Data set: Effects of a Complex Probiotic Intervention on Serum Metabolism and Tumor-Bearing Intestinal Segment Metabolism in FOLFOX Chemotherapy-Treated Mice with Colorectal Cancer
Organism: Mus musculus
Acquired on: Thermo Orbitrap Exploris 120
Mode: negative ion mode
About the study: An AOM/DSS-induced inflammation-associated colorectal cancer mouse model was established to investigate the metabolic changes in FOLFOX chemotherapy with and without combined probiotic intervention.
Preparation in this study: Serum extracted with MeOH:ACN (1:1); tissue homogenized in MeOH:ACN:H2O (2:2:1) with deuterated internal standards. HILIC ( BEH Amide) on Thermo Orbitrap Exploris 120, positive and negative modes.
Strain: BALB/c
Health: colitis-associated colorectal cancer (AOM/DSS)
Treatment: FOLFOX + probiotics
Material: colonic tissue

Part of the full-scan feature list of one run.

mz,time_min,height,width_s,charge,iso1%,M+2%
407.986,3.00,6.8e5,3,-,-,-
187.072,3.00,5.9e5,2,-,-,-
188.082,3.00,5.5e5,3,-,-,-
307.122,3.00,5.4e5,3,-,-,-
99.008,3.00,5.3e5,10,-,-,-
230.114,3.00,4.2e5,3,-,-,-
189.066,3.00,3.1e5,3,-,-,-
262.092,3.00,3.0e5,5,-,-,-
214.012,3.00,2.8e5,3,-,-,-
148.040,3.00,2.0e5,4,-,-,-
187.001,3.02,7.1e5,5,-,-,-
494.955,3.02,5.8e5,5,1,36,32
396.978,3.02,5.8e5,7,1,22,32
299.001,3.02,5.7e5,7,-,-,-
505.962,3.02,4.5e5,3,-,-,-
412.955,3.02,3.3e5,7,-,-,-
238.993,3.02,2.7e5,7,-,-,-
603.938,3.02,2.7e5,3,-,-,-
246.020,3.02,2.3e5,5,-,-,-
228.063,3.02,2.2e5,5,-,-,-
411.911,3.02,2.2e5,5,-,-,-
132.946,3.02,2.1e5,6,-,-,-
355.918,3.02,1.7e5,5,-,-,-
844.826,3.03,1.5e6,3,-,-,-
552.894,3.03,1.3e6,3,-,-,-
1080.708,3.03,1.1e6,3,1,38,47
940.804,3.03,1.1e6,3,-,-,-
834.769,3.03,1.0e6,3,-,-,-
434.946,3.03,8.4e5,5,-,-,-
436.905,3.03,8.3e5,3,-,-,-
338.928,3.03,6.7e5,4,-,-,-
854.737,3.03,5.7e5,4,1,82,-
532.923,3.03,5.2e5,5,-,-,-
952.715,3.03,5.2e5,3,-,-,-
933.744,3.03,4.8e5,3,1,78,-
534.881,3.03,4.7e5,3,-,-,-
1050.690,3.03,4.2e5,3,-,-,-
1099.681,3.03,3.9e5,3,1,106,99
805.747,3.03,3.9e5,5,-,-,-
1000.707,3.03,3.6e5,3,-,-,-
1049.698,3.03,3.5e5,3,-,-,-
835.270,3.03,3.2e5,3,-,-,-
785.287,3.03,3.1e5,3,-,-,-
954.208,3.03,3.0e5,4,2,184,-
379.224,3.03,2.7e5,5,-,-,-
592.932,3.03,2.7e5,6,-,-,-
788.272,3.03,2.6e5,3,-,-,-
652.849,3.03,2.6e5,4,-,-,-
438.902,3.03,2.4e5,3,-,-,-
933.249,3.03,2.4e5,3,-,-,-
144.973,3.03,2.4e5,5,-,-,-
840.753,3.03,2.3e5,5,-,-,-
171.006,3.03,2.2e5,4,-,-,-
97.978,3.03,2.1e5,5,-,-,-
377.208,3.03,2.1e5,5,-,-,-
742.776,3.03,2.0e5,7,-,-,-
401.208,3.03,1.9e5,6,-,-,-
887.737,3.03,1.9e5,4,-,-,-
714.792,3.03,1.9e5,3,-,-,-
715.792,3.03,1.9e5,3,-,-,-
1071.656,3.03,1.9e5,3,1,94,-
672.793,3.03,1.9e5,3,-,-,-
608.909,3.03,1.6e5,4,-,-,-
730.839,3.03,1.4e5,6,-,-,-
980.739,3.04,1.7e6,3,1,40,97
454.917,3.04,1.7e6,3,1,12,-
736.793,3.04,1.3e6,3,2,47,-
737.787,3.04,1.2e6,4,1,58,-
735.797,3.04,1.1e6,3,-,-,-
835.764,3.04,9.5e5,3,1,71,-
452.899,3.04,9.2e5,5,-,-,-
1078.715,3.04,8.4e5,3,-,-,-
356.939,3.04,8.4e5,4,-,-,-
1002.698,3.04,7.4e5,3,1,84,43
903.725,3.04,7.4e5,4,-,-,-
904.721,3.04,7.3e5,4,1,67,45
787.774,3.04,7.2e5,3,-,-,-
984.719,3.04,6.8e5,3,-,-,-
953.709,3.04,6.4e5,4,1,87,-
71.875,3.04,5.7e5,3,-,-,-
1001.703,3.04,5.6e5,3,-,-,-
833.774,3.04,5.5e5,3,-,-,-
690.807,3.04,4.5e5,4,-,-,-
688.305,3.04,4.4e5,4,1,46,-
1121.638,3.04,4.1e5,4,1,58,45
884.258,3.04,4.0e5,3,1,68,-
738.287,3.04,3.7e5,4,-,-,-
902.729,3.04,3.6e5,3,-,-,-
1003.198,3.04,3.5e5,3,2,179,-
904.227,3.04,3.4e5,3,1,70,55
836.264,3.04,3.3e5,3,-,-,-
837.257,3.04,3.1e5,4,2,108,-
736.298,3.04,3.0e5,3,-,-,-
454.897,3.04,3.0e5,5,-,-,-
510.882,3.04,3.0e5,5,-,-,-
853.742,3.04,3.0e5,4,-,-,-
632.859,3.04,2.9e5,3,-,-,-
1101.177,3.04,2.9e5,3,2,133,-
804.752,3.04,2.8e5,5,-,-,-
510.932,3.04,2.8e5,6,-,-,-
953.215,3.04,2.7e5,3,-,-,-
630.899,3.04,2.6e5,4,-,-,-
1051.192,3.04,2.6e5,3,2,202,-
666.803,3.04,2.5e5,4,-,-,-
353.208,3.04,2.4e5,5,-,-,-
1118.649,3.04,2.2e5,3,-,-,-
76.313,3.04,2.2e5,4,-,-,-
935.727,3.04,2.2e5,4,-,-,-
855.238,3.04,2.1e5,3,1,87,105
639.809,3.04,1.9e5,6,-,-,-
212.957,3.04,1.5e5,7,-,-,-
604.863,3.05,1.4e6,5,1,11,43
550.876,3.05,1.2e6,7,1,23,55
886.747,3.05,7.2e5,3,-,-,-
336.970,3.05,5.7e5,5,-,-,-
786.282,3.05,5.1e5,3,-,-,-
1053.672,3.05,4.0e5,4,1,57,44
412.906,3.05,2.9e5,5,-,-,-
453.895,3.05,2.5e5,5,-,-,-
1022.667,3.05,2.5e5,5,1,70,-
436.944,3.05,2.5e5,3,-,-,-
1054.175,3.05,2.0e5,3,2,111,-
665.803,3.05,2.0e5,3,-,-,-
592.831,3.05,1.9e5,5,-,-,-
1103.654,3.05,1.9e5,4,-,-,-
1151.648,3.05,1.9e5,3,1,76,85
391.151,3.05,1.7e5,4,-,-,-
789.262,3.05,1.7e5,5,-,-,-
907.696,3.05,1.6e5,7,-,-,-
807.243,3.05,1.4e5,7,-,-,-
608.860,3.05,1.4e5,3,-,-,-
253.130,3.06,1.6e6,3,-,-,-
648.850,3.06,1.4e6,7,1,21,57
219.098,3.06,9.9e5,2,-,-,-
756.761,3.06,4.7e5,5,-,-,-
806.743,3.06,4.3e5,5,-,-,-
707.771,3.06,4.0e5,4,-,-,-
757.753,3.06,4.0e5,7,-,-,-
202.938,3.06,3.3e5,4,-,-,-
857.715,3.06,3.1e5,6,1,51,-
708.764,3.06,3.1e5,7,-,-,-
807.736,3.06,3.0e5,5,-,-,-
229.082,3.06,2.6e5,3,-,-,-
706.776,3.06,2.6e5,6,-,-,-
173.056,3.06,2.3e5,3,-,-,-
755.765,3.06,2.3e5,5,-,-,-
170.969,3.06,2.1e5,6,-,-,-
657.787,3.06,2.0e5,6,-,-,-
638.812,3.06,1.9e5,5,-,-,-
924.690,3.06,1.9e5,6,-,-,-
838.744,3.06,1.8e5,5,-,-,-
172.985,3.06,1.7e5,5,-,-,-
1142.599,3.06,1.7e5,3,-,-,-
757.261,3.06,1.5e5,5,-,-,-
740.272,3.06,1.4e5,6,-,-,-
87.008,3.07,1.2e6,4,-,-,-
244.093,3.07,8.8e5,2,-,-,-
119.016,3.07,7.5e5,3,-,-,-
179.038,3.07,6.7e5,2,-,-,-
190.035,3.07,5.1e5,3,-,-,-
352.211,3.07,3.9e5,3,-,-,-
689.784,3.07,3.7e5,11,-,-,-
134.047,3.07,3.3e5,3,-,-,-
658.783,3.07,3.1e5,5,-,-,-
690.783,3.07,2.7e5,7,-,-,-
758.745,3.07,2.4e5,6,-,-,-
956.683,3.07,2.2e5,5,-,-,-
808.720,3.07,2.2e5,3,-,-,-
102.019,3.07,2.1e5,2,-,-,-
147.946,3.07,1.7e5,9,-,-,-
137.996,3.08,3.5e5,12,-,-,-
644.799,3.08,3.2e5,8,-,-,-
726.744,3.08,2.9e5,6,-,-,-
709.754,3.08,2.4e5,5,-,-,-
824.720,3.08,1.9e5,9,-,-,-
826.706,3.08,1.8e5,5,-,-,-
200.032,3.08,1.7e5,3,-,-,-
75.008,3.09,9.6e5,5,-,-,-
159.077,3.09,8.4e5,3,-,-,-
102.056,3.09,8.1e5,4,-,-,-
158.970,3.09,7.4e5,12,-,-,-
165.040,3.09,6.4e5,5,-,-,-
114.980,3.09,5.2e5,13,-,-,-
154.037,3.09,4.0e5,14,-,-,-
888.706,3.09,2.0e5,4,-,-,-
609.793,3.09,1.5e5,5,-,-,-
137.024,3.09,1.4e5,3,-,-,-
710.743,3.09,1.4e5,5,-,-,-
155.021,3.10,9.5e5,7,1,5,-
72.993,3.10,4.3e5,9,-,-,-
628.767,3.10,3.4e5,8,1,40,38
659.772,3.10,1.9e5,5,-,-,-
828.687,3.10,1.5e5,5,1,53,-
189.087,3.12,5.6e5,4,-,-,-
546.822,3.12,5.0e5,9,1,13,45
590.811,3.12,4.4e5,7,-,-,-
530.791,3.12,4.4e5,7,-,-,-
112.985,3.12,2.7e5,6,-,-,-
592.812,3.12,2.3e5,8,-,-,-
160.949,3.12,2.0e5,7,-,-,-
